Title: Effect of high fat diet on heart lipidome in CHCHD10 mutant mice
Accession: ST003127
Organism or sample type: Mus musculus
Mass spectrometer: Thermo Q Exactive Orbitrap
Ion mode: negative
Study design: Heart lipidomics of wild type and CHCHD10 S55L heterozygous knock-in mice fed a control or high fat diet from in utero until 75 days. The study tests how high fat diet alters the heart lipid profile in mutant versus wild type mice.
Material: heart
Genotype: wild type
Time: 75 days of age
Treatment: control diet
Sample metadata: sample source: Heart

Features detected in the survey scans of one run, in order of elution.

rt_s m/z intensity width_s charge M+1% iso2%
11 320.887 8.1e4 23 - - -
11 241.900 4.4e4 6 - - -
12 214.880 6.4e4 13 - - -
54 304.915 1.1e5 97 - - -
101 242.944 5.0e4 96 - - -
107 709.034 1.7e5 6 1 25 -
107 718.989 8.4e4 6 1 25 109
107 771.005 7.7e4 5 - - -
107 696.045 6.5e4 5 - - -
107 717.984 5.4e4 5 - - -
108 687.052 4.9e5 7 1 23 7
108 628.058 3.3e5 5 - - -
108 703.018 2.1e5 6 1 22 9
108 690.029 8.9e4 6 - - -
108 580.048 7.7e4 6 - - -
108 806.134 7.4e4 8 - - -
108 712.011 5.0e4 5 - - -
108 248.922 4.6e4 6 - - -
108 989.322 4.6e4 5 - - -
109 325.015 2.5e5 7 - - -
109 339.201 1.2e5 40 1 23 -
109 507.083 9.2e4 6 - - -
109 782.137 4.6e4 6 - - -
109 315.033 4.4e4 6 - - -
110 686.143 5.9e5 5 1 26 6
110 650.096 4.7e5 4 - - -
110 728.153 4.4e5 6 1 19 -
110 533.106 4.0e5 7 1 21 -
110 333.060 3.6e5 6 - - -
110 231.932 3.2e5 5 - - -
110 613.141 3.0e5 6 - - -
110 560.082 2.7e5 6 1 19 -
110 311.169 2.3e5 64 1 19 -
110 574.060 2.3e5 6 - - -
110 542.071 2.3e5 7 - - -
110 325.185 2.1e5 104 1 18 -
110 553.129 1.9e5 6 - - -
110 332.031 1.5e5 11 2 34 -
110 430.993 1.5e5 5 - - -
110 629.136 1.4e5 6 - - -
110 662.103 1.4e5 7 1 28 -
110 565.048 1.2e5 6 - - -
110 556.049 1.2e5 5 - - -
110 572.115 1.0e5 5 - - -
110 827.269 8.3e4 6 - - -
110 618.086 8.3e4 5 - - -
110 555.085 7.7e4 5 - - -
110 526.108 6.5e4 5 - - -
110 290.173 6.3e4 6 - - -
110 362.876 6.0e4 6 - - -
110 535.038 5.9e4 4 - - -
110 588.076 5.4e4 6 - - -
110 231.088 5.3e4 27 - - -
112 671.157 5.7e5 4 - - -
112 336.016 4.8e5 7 - - -
112 716.084 4.2e5 5 - - -
112 323.029 4.0e5 7 - - -
112 431.036 4.0e5 4 - - -
112 715.102 3.9e5 5 - - -
112 653.141 3.8e5 3 - - -
112 302.055 3.7e5 5 - - -
112 445.054 3.6e5 7 - - -
112 298.024 3.5e5 5 - - -
112 665.215 2.8e5 5 - - -
112 239.034 2.6e5 5 - - -
112 298.070 2.2e5 14 - - -
112 711.221 2.0e5 7 1 39 -
112 353.048 1.8e5 4 - - -
112 366.026 1.6e5 7 - - -
112 600.113 1.4e5 6 - - -
112 253.050 1.4e5 5 - - -
112 369.043 1.2e5 5 - - -
112 289.033 1.0e5 5 - - -
112 297.154 8.9e4 42 - - -
112 293.177 8.1e4 98 - - -
112 662.158 7.9e4 6 - - -
112 300.049 7.6e4 5 - - -
112 738.067 7.5e4 5 - - -
112 428.027 6.7e4 7 - - -
112 230.151 6.6e4 6 - - -
113 324.095 4.6e5 7 - - -
113 229.012 4.4e5 13 - - -
113 337.078 4.4e5 5 - - -
113 300.040 4.4e5 5 - - -
113 325.108 3.9e5 3 - - -
113 236.024 3.7e5 5 - - -
113 539.139 3.1e5 6 1 26 -
113 731.075 2.4e5 5 - - -
113 254.034 2.4e5 3 - - -
113 503.162 2.0e5 6 - - -
113 218.012 2.0e5 5 - - -
113 308.099 1.6e5 6 - - -
113 732.056 1.6e5 6 - - -
113 220.029 1.5e5 7 - - -
113 243.028 1.4e5 8 - - -
113 239.115 1.3e5 6 - - -
113 448.113 9.4e4 5 - - -
113 1366.981 9.3e4 107 - - -
113 322.045 9.2e4 7 - - -
113 644.037 8.3e4 5 - - -
113 571.131 6.4e4 6 - - -
113 211.001 4.4e4 5 - - -
114 498.005 5.1e5 6 - - -
114 302.101 4.1e5 6 - - -
114 242.080 4.0e5 10 - - -
114 452.984 3.6e5 6 - - -
114 327.010 1.5e5 5 - - -
114 482.031 1.5e5 6 - - -
114 340.989 1.5e5 6 - - -
114 437.010 1.4e5 5 - - -
114 624.053 1.1e5 7 - - -
114 436.026 9.7e4 5 - - -
114 822.108 6.5e4 7 - - -
115 404.015 5.6e5 6 - - -
115 513.979 3.6e5 5 - - -
115 328.059 3.1e5 8 - - -
115 258.062 2.8e5 8 - - -
115 468.958 2.8e5 8 - - -
115 280.909 2.8e5 5 - - -
115 343.125 2.1e5 8 - - -
115 341.109 2.1e5 9 - - -
115 264.935 2.0e5 5 - - -
115 342.984 1.8e5 9 - - -
115 531.066 1.4e5 9 - - -
115 481.990 1.1e5 5 - - -
115 523.059 1.0e5 5 - - -
116 344.033 5.3e5 9 - - -
116 251.990 2.7e5 8 - - -
116 218.995 2.5e5 7 - - -
116 387.115 2.4e5 9 - - -
116 566.986 2.2e5 5 - - -
116 256.046 1.9e5 5 - - -
116 206.103 1.9e5 9 - - -
116 531.993 1.9e5 6 - - -
116 379.083 1.8e5 3 - - -
116 365.973 1.6e5 6 - - -
116 203.021 1.6e5 5 - - -
116 214.049 1.4e5 8 - - -
116 272.089 1.3e5 19 - - -
116 217.036 1.2e5 5 - - -
116 241.961 1.0e5 5 - - -
116 381.947 9.8e4 5 - - -
116 379.102 9.6e4 6 - - -
116 449.935 9.6e4 9 - - -
117 377.086 5.9e5 7 - - -
117 286.061 5.5e5 12 - - -
117 323.089 4.2e5 8 - - -
117 284.042 3.6e5 7 - - -
117 359.918 3.5e5 6 - - -
117 203.995 2.8e5 5 - - -
117 422.954 2.5e5 7 - - -
117 267.963 2.5e5 9 - - -
117 583.838 2.4e5 5 - - -
117 528.943 2.4e5 7 - - -
117 315.025 2.4e5 7 - - -
117 404.931 2.3e5 6 - - -
117 512.860 2.2e5 6 - - -
117 382.101 2.2e5 14 - - -
117 414.960 2.1e5 6 - - -
117 443.880 2.1e5 5 - - -
117 352.122 2.0e5 6 - - -
117 628.177 2.0e5 7 - - -
117 330.071 2.0e5 8 - - -
117 444.872 2.0e5 6 - - -
117 553.158 1.9e5 7 - - -
117 349.889 1.9e5 7 - - -
117 487.179 1.9e5 6 - - -
117 577.015 1.9e5 7 - - -
117 427.905 1.8e5 6 - - -
117 381.965 1.8e5 5 - - -
117 582.961 1.7e5 6 - - -
117 506.914 1.7e5 5 - - -
117 219.979 1.7e5 7 - - -
117 584.961 1.6e5 8 - - -
117 353.027 1.6e5 6 - - -
117 381.111 1.5e5 8 - - -
117 512.969 1.5e5 6 - - -
117 436.841 1.4e5 5 - - -
117 214.033 1.4e5 7 - - -
117 446.870 1.4e5 5 - - -
117 273.146 1.3e5 12 - - -
117 267.006 1.3e5 7 - - -
117 230.007 1.2e5 8 - - -
117 220.992 1.1e5 7 - - -
117 290.035 1.1e5 10 - - -
117 297.985 1.0e5 6 - - -
117 449.824 9.8e4 5 - - -
117 480.974 9.5e4 6 - - -
117 299.097 7.4e4 7 - - -
119 440.029 6.1e5 7 - - -
119 634.042 5.6e5 7 - - -
119 344.937 5.3e5 6 - - -
119 525.879 5.0e5 6 - - -
119 354.966 4.8e5 6 - - -
119 523.991 4.6e5 6 - - -
119 217.030 4.5e5 7 - - -
119 471.988 4.3e5 7 - - -
119 438.927 4.2e5 7 - - -
119 299.088 4.1e5 7 - - -
119 314.088 4.1e5 8 - - -
